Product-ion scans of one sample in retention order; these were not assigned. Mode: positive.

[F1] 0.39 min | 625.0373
455.9869 2
475.9942 3
477.9887 4
540.0064 11
558.0168 4
622.0289 100
623.0318 19

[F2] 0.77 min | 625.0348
393.9711 2
475.9931 2
477.9897 4
540.0058 11
558.0155 4
622.0289 100
623.0317 18

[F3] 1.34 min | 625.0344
393.9714 2
455.9886 2
475.9941 2
477.9897 5
540.0061 11
558.0165 4
622.0292 100
623.0322 19

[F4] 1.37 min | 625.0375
393.9698 2
475.9934 2
477.9895 4
540.0060 11
558.0167 4
622.0289 100
623.0320 18

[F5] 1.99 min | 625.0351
393.9703 2
475.9933 2
477.9900 4
540.0062 11
558.0153 4
622.0291 100
623.0317 18

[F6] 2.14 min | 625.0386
393.9703 2
455.9879 2
475.9937 2
477.9898 4
540.0059 11
558.0161 4
622.0290 100
623.0319 19

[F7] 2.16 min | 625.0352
475.9937 2
477.9896 4
540.0062 11
558.0175 4
622.0291 100
623.0319 19

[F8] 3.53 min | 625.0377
393.9705 2
475.9946 2
477.9890 4
540.0059 11
558.0163 4
622.0289 100
623.0320 19

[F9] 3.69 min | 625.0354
393.9702 2
455.9867 2
475.9933 2
477.9897 4
540.0056 11
558.0160 4
622.0284 100
623.0314 19

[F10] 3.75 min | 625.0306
393.9714 2
475.9937 2
477.9893 5
540.0066 11
558.0157 4
622.0290 100
623.0312 19

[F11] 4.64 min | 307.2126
121.0104 7
137.0098 24
139.0268 6
153.0050 20
155.0180 29
156.0188 5
171.0144 100
172.0161 16
173.0089 5
223.1146 7
255.0952 6

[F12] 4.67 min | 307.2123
121.0132 7
137.0074 16
139.0131 4
153.0034 19
155.0197 36
157.0006 6
171.0147 100
172.0144 13
173.0162 9

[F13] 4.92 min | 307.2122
118.9968 2
121.0154 6
122.0122 3
137.0107 21
139.0062 2
139.0264 7
153.0032 31
154.0039 4
155.0189 42
156.0218 4
156.9973 6
171.0143 100
172.0149 19
173.0129 12
189.0217 7
223.1195 15
224.1228 2
239.1129 6
241.1107 2
255.0947 3

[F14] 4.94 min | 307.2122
118.9978 2
121.0116 8
137.0076 22
138.0076 4
138.9891 3
139.0256 4
153.0037 24
154.0026 3
155.0198 35
156.0193 4
156.9993 6
157.0161 5
171.0142 100
172.0141 10
173.0119 9
189.0259 8
223.1179 7

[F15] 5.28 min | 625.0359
455.9871 2
475.9943 2
477.9897 4
540.0066 11
558.0165 4
622.0294 100
623.0319 19

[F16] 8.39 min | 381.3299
113.0155 7
129.0467 35
131.0269 7
145.0450 17
347.3002 5
363.3189 20
364.3223 9
381.3307 100

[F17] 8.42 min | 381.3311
111.0372 3
113.0181 6
129.0488 53
130.0496 4
131.0277 7
145.0452 27
146.0427 4
347.2805 5
363.3179 17
364.3231 7
365.2991 10
381.3301 100

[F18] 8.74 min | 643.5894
137.0084 15
153.0055 19
155.0192 32
156.0162 5
171.0149 100
172.0149 15
173.0108 6
391.3042 52
392.3116 14
393.3058 6
643.5831 28

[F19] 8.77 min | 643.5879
121.0114 7
137.0080 30
139.0256 12
153.0041 34
155.0199 35
157.0151 12
171.0143 100
172.0151 22
173.0123 13
189.0245 6
283.2610 6
391.3069 58
392.3094 19
393.3068 7
407.3027 7
643.5901 43

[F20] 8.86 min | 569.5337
117.0720 6
317.2498 5
331.3001 4
569.5320 100

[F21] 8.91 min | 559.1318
223.0642 9
224.0665 4
225.0424 5
225.0622 7
226.0370 2
227.0420 4
285.0102 4
286.0087 4
287.0083 5
299.0593 5
300.0631 5
301.0639 7
302.0673 3
355.0693 3
356.0709 4
357.0671 11
358.0624 5
359.0660 2
361.0282 2
374.0949 2
559.1310 100

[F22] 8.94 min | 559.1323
73.0493 1
91.0577 1
167.0547 1
169.0549 1
223.0641 11
224.0652 6
225.0596 9
226.0448 3
227.0415 4
228.0314 1
269.9637 1
285.0084 3
286.0094 4
287.0078 5
288.0005 1
299.0630 8
300.0613 4
301.0601 11
302.0614 4
303.0158 1
303.0577 1
305.0190 2
306.0129 1
355.0712 5
356.0737 6
357.0681 11
358.0699 4
359.0659 1
360.0474 1
361.0317 1
372.1029 1
373.1017 4
374.0994 1
375.0752 2
559.1319 100

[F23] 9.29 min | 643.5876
121.0127 11
137.0090 19
139.0246 7
153.0051 29
155.0195 54
156.0207 6
157.0010 3
171.0142 100
172.0151 15
173.0093 11
189.0271 7
191.0202 3
391.3063 50
392.3088 18
393.3059 10
641.4225 14
643.5846 37

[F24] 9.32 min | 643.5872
121.0157 8
137.0078 18
139.0232 8
153.0009 20
155.0196 46
171.0139 100
172.0144 14
173.0125 13
189.0241 7
190.0229 3
283.2613 5
389.2905 3
391.3087 67
392.3097 26
393.3103 7
407.3128 4
641.3395 3
641.4270 12
643.5891 30

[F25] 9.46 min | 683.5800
137.0563 5
353.2849 100
354.2888 32
355.2825 14
359.2835 10
368.2905 12
425.2149 7
643.5963 5
681.9048 6

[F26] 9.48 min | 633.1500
73.0483 1
91.0602 2
167.0549 1
169.0538 1
223.0622 7
224.0628 3
225.0619 4
226.0415 3
227.0361 2
285.0127 3
286.0070 3
287.0071 4
288.0076 1
297.0774 1
299.0614 8
300.0644 5
301.0597 9
302.0609 2
303.0145 1
355.0714 8
356.0735 5
357.0677 13
358.0703 4
359.0320 3
359.0673 2
360.0260 3
361.0248 4
362.0226 2
371.1036 1
372.0988 2
373.0967 5
374.0797 1
375.0774 3
431.0901 3
631.4578 2
633.1492 100

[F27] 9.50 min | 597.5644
91.0588 6
131.0891 6
167.0590 12
168.0567 8
239.0936 15
241.0922 12
285.0057 13
286.0153 9
299.0625 10
300.0668 8
301.0639 7
321.2455 11
345.2819 12
355.0725 13
356.0685 11
357.0688 15
418.9869 5
419.9965 5
597.5619 100

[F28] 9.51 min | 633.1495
91.0581 2
167.0558 3
223.0641 8
224.0653 3
225.0565 5
226.0431 2
227.0400 3
285.0084 3
286.0082 4
287.0074 4
288.0056 1
297.0791 1
299.0625 6
300.0646 6
301.0599 7
302.0616 3
303.0230 1
303.0585 1
305.0195 2
355.0713 9
356.0713 8
357.0685 16
358.0688 6
359.0300 2
360.0319 2
361.0246 6
362.0311 2
363.0313 1
371.1040 1
372.1035 2
373.0976 3
374.0898 1
375.0947 1
430.0866 1
431.0828 2
633.1498 100

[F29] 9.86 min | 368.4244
324.3275 5
368.4273 100

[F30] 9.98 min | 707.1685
223.0645 5
224.0677 2
285.0088 4
286.0075 2
287.0036 2
299.0639 6
300.0649 2
301.0578 8
355.0706 6
356.0745 8
357.0688 10
358.0685 4
359.0301 3
360.0341 5
361.0307 3
362.0217 3
371.1015 2
373.0974 4
374.1066 2
425.2095 3
431.0888 4
447.1208 2
707.1685 100

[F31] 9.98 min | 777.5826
307.2630 5
774.5060 8
777.5849 100

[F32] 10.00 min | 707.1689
73.0472 1
149.0456 1
167.0550 2
223.0639 5
224.0657 3
225.0595 4
226.0420 2
227.0427 1
285.0108 3
286.0112 2
287.0080 3
297.0823 1
298.0831 1
299.0618 6
300.0616 4
301.0606 6
302.0613 1
355.0707 8
356.0703 6
357.0681 11
358.0706 3
359.0318 4
360.0284 4
361.0273 6
362.0243 1
363.0236 1
371.1012 2
372.1025 2
373.0973 3
374.0935 2
429.0897 1
430.0870 1
431.0879 3
432.0862 2
447.1190 1
707.1686 100

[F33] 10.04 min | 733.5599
435.3038 4
453.3218 5
730.4843 8
730.9880 8
731.5307 4
733.5598 100

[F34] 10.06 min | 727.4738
87.0440 5
307.2592 5
727.4705 100

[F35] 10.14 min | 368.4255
284.2962 30
285.0107 6
285.2952 8
366.3711 6
368.4254 100

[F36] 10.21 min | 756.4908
284.8129 5
307.2661 6
425.2112 8
756.4912 100

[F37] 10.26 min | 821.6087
190.9023 6
425.2168 5
541.3716 6
542.3759 3
819.5899 2
821.6102 100

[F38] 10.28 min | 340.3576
102.0928 5
340.3589 100

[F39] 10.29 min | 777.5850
479.3338 4
497.3456 10
498.3327 2
777.5855 100

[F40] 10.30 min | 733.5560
184.0717 2
435.3079 5
453.3181 17
454.3207 10
733.5588 100

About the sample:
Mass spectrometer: maXis
Method: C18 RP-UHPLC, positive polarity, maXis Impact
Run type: blank
Title: GFOP - Food - Plate18 fermentedLQ
